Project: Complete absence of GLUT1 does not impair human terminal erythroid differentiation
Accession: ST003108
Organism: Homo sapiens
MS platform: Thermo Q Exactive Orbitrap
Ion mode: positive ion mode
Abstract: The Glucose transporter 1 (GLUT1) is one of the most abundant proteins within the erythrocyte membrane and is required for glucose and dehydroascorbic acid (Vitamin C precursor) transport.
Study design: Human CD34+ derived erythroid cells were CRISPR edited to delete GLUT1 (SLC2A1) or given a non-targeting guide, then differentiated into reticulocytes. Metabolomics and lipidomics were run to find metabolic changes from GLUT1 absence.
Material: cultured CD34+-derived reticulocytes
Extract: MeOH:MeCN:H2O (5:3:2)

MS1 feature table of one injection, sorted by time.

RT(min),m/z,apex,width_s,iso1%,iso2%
2.99,123.055,2.2e4,20,-,-
2.99,175.098,2.2e4,17,-,-
2.99,75.056,1.9e4,19,-,-
2.99,112.063,1.7e4,31,-,-
2.99,194.140,1.7e4,18,-,-
2.99,79.030,1.7e4,9,-,-
2.99,84.045,1.6e4,30,-,-
2.99,169.145,1.4e4,18,-,-
2.99,746.509,1.4e4,13,-,-
2.99,181.145,1.4e4,11,-,-
2.99,129.066,1.3e4,18,-,-
2.99,94.053,1.3e4,31,-,-
2.99,154.134,1.2e4,17,-,-
2.99,123.067,1.2e4,12,-,-
2.99,150.066,1.1e4,28,-,-
2.99,106.040,1.1e4,21,-,-
2.99,121.076,1.1e4,15,-,-
2.99,127.106,1.0e4,16,-,-
2.99,193.108,9.8e3,26,-,-
2.99,153.090,8.7e3,31,-,-
2.99,103.087,8.4e3,17,-,-
2.99,174.090,8.1e3,28,-,-
2.99,93.045,7.9e3,4,-,-
2.99,150.090,7.9e3,10,-,-
2.99,423.346,7.4e3,3,-,-
2.99,191.129,7.3e3,5,-,-
2.99,142.134,7.3e3,8,-,-
2.99,173.082,7.3e3,6,-,-
2.99,582.207,7.3e3,7,-,-
3.00,101.071,1.7e5,98,-,-
3.00,163.098,1.7e5,17,-,-
3.00,122.071,1.6e5,17,-,-
3.00,110.072,1.0e5,19,-,-
3.00,136.087,8.8e4,17,-,-
3.00,95.061,7.9e4,19,-,-
3.00,124.051,6.2e4,17,-,-
3.00,96.056,5.7e4,17,-,-
3.00,138.066,5.2e4,17,-,-
3.00,120.056,4.6e4,17,-,-
3.00,68.050,4.6e4,17,-,-
3.00,161.082,4.5e4,30,-,-
3.00,96.069,3.7e4,6,-,-
3.00,72.045,3.4e4,31,-,-
3.00,135.079,3.3e4,14,-,-
3.00,152.082,3.3e4,30,-,-
3.00,121.064,3.2e4,17,-,-
3.00,108.056,2.6e4,17,-,-
3.00,107.061,2.5e4,15,-,-
3.00,160.074,2.3e4,31,-,-
3.00,197.103,2.0e4,32,-,-
3.00,165.077,1.9e4,12,-,-
3.00,126.066,1.6e4,30,-,-
3.00,657.766,1.4e4,2,-,-
3.00,167.093,1.2e4,18,-,-
3.00,147.066,1.1e4,15,-,-
3.00,188.093,9.1e3,30,-,-
3.00,127.123,8.1e3,7,-,-
3.00,142.061,7.1e3,9,-,-
3.00,676.546,5.8e3,4,-,-
3.00,109.023,1.9e4,22,-,-
3.00,357.146,9.7e3,12,-,-
3.00,166.117,6.1e3,8,-,-
3.01,328.321,2.5e4,2,-,-
3.01,609.496,2.4e4,3,41,-
3.01,172.956,2.1e4,22,-,-
3.01,587.514,2.1e4,3,43,-
3.01,716.521,1.5e4,13,-,-
3.01,632.572,1.4e4,2,-,-
3.01,174.953,7.1e3,5,-,-
3.01,227.125,7.0e3,19,-,-
3.01,137.025,6.6e3,7,-,-
3.01,774.634,5.2e3,4,-,-
3.02,163.990,4.5e4,32,-,-
3.02,110.522,2.2e4,6,-,-
3.02,728.556,7.0e3,7,-,-
3.02,848.535,6.6e3,4,-,-
3.03,663.453,5.3e4,11,48,-
3.03,680.479,3.3e4,10,52,-
3.03,170.096,3.1e4,77,19,-
3.03,409.331,2.9e4,2,-,-
3.03,141.959,1.7e4,25,-,-
3.03,580.360,1.7e4,4,-,-
3.03,406.329,1.5e4,3,-,-
3.03,384.347,1.2e4,2,-,-
3.03,216.923,8.4e3,6,-,-
3.03,131.930,8.4e3,22,-,-
3.03,111.522,6.6e3,5,-,-
3.04,708.510,1.1e5,8,46,-
3.04,431.313,2.7e4,3,-,-
3.04,395.315,2.0e4,2,-,-
3.04,226.951,1.3e4,7,-,-
3.04,122.964,1.2e4,22,-,-
3.04,132.102,8.8e3,25,-,-
3.04,872.536,6.2e3,6,-,-
3.05,89.507,4.2e4,8,-,-
3.05,96.922,8.0e3,6,-,-
3.05,135.003,7.7e3,5,-,-
3.05,130.533,6.5e3,4,-,-
3.05,207.017,5.7e3,8,-,-
3.06,153.113,7.6e4,17,-,-
3.06,150.103,3.1e4,18,-,-
3.06,140.118,3.0e4,18,-,-
3.06,125.107,2.4e4,17,-,-
3.06,249.185,1.7e4,3,-,-
3.06,192.124,1.6e4,6,-,-
3.06,200.995,1.1e4,22,-,-
3.06,164.118,8.8e3,17,-,-
3.06,166.134,7.0e3,7,-,-
3.06,139.050,6.9e3,9,-,-
3.06,182.985,3.3e4,23,-,-
3.06,152.118,2.9e4,6,-,-
3.06,385.346,1.5e4,3,-,-
3.06,710.517,1.3e4,9,-,-
3.07,354.315,4.7e4,7,31,-
3.07,138.995,1.1e4,26,-,-
3.07,279.159,7.8e3,30,-,-
3.07,701.409,7.8e3,4,-,-
3.07,267.156,6.6e3,6,-,-
3.07,782.060,5.7e3,5,-,-
3.08,142.134,6.8e3,4,-,-
3.08,274.274,5.4e3,5,-,-
3.09,229.136,6.7e3,6,-,-
3.09,257.168,6.6e3,4,-,-
3.10,112.087,1.4e5,18,-,-
3.10,149.082,2.8e4,19,-,-
3.10,281.051,2.4e4,6,-,-
3.10,177.113,2.1e4,30,-,-
3.10,180.124,1.3e4,12,-,-
3.10,415.036,9.1e3,5,-,-
3.10,257.136,6.6e3,9,-,-
3.11,633.149,1.2e5,2,54,33
3.11,223.063,1.1e5,3,-,-
3.11,371.101,1.1e5,3,24,16
3.11,656.225,1.0e5,2,57,35
3.11,445.119,2.9e4,3,40,-
3.11,355.069,2.8e4,3,-,-
3.11,299.061,9.1e3,3,-,-
3.11,503.107,8.2e3,3,-,-
3.12,541.120,1.2e5,6,44,28
3.12,557.094,8.7e4,6,51,35
3.12,564.196,6.7e4,6,50,30
3.12,503.370,5.3e4,3,29,-
3.12,224.063,1.7e4,2,-,-
3.12,322.077,1.6e4,6,-,-
3.12,519.139,1.4e4,5,46,44
3.12,463.378,1.3e4,3,-,-
3.12,225.060,1.1e4,2,-,-
3.13,971.585,1.0e4,2,-,-
3.13,813.545,1.5e4,11,-,-
3.13,193.159,6.1e3,9,-,-
3.14,270.279,7.8e4,3,16,-
3.14,419.351,1.0e4,2,-,-
3.14,161.132,8.3e3,4,-,-
3.15,441.333,6.1e4,4,33,-
3.15,830.566,4.9e4,6,48,-
3.15,772.550,2.8e4,8,47,-
3.15,820.620,1.7e4,9,60,-
3.15,737.569,1.7e4,5,66,-
3.15,794.058,1.4e4,4,-,-
3.15,475.297,1.4e4,6,-,-
3.15,744.588,1.1e4,9,-,-
3.15,602.488,1.1e4,5,-,-
3.15,880.474,1.0e4,6,-,-
3.15,798.566,9.5e3,6,-,-
3.15,788.550,9.4e3,5,-,-
3.15,135.117,8.8e3,6,-,-
3.15,842.603,8.5e3,6,-,-
3.15,764.556,8.4e3,6,-,-
3.15,755.575,7.9e3,32,-,-
3.15,747.513,7.9e3,4,-,-
3.15,498.415,7.7e3,3,-,-
3.15,810.525,7.7e3,5,-,-
3.15,353.229,7.4e3,8,-,-
3.15,769.671,7.3e3,3,-,-
3.15,433.298,7.0e3,7,-,-
3.15,185.077,6.8e3,5,-,-
3.15,782.060,6.5e3,4,-,-
3.16,808.582,2.0e5,6,48,-
3.16,806.565,1.9e5,6,43,-
3.16,832.582,8.4e4,5,50,21
3.16,768.588,8.3e4,8,52,20
3.16,816.586,7.3e4,7,58,29
3.16,140.068,7.1e4,8,-,-
3.16,750.542,7.0e4,27,40,-
3.16,756.551,6.2e4,5,45,-
3.16,668.594,6.1e4,6,53,13
3.16,790.568,6.0e4,5,51,-
3.16,794.529,4.7e4,6,49,-
3.16,776.556,3.3e4,44,52,-
3.16,809.666,2.9e4,6,66,-
3.16,766.572,2.6e4,7,35,-
3.16,828.550,2.6e4,5,-,-
3.16,792.587,2.5e4,8,54,-
3.16,641.478,2.5e4,6,48,-
3.16,665.568,2.4e4,5,69,-
3.16,824.580,2.3e4,7,51,-
3.16,907.771,2.3e4,5,55,-
3.16,796.613,2.3e4,7,29,-
3.16,838.555,2.1e4,9,61,-
3.16,748.526,2.1e4,21,52,-
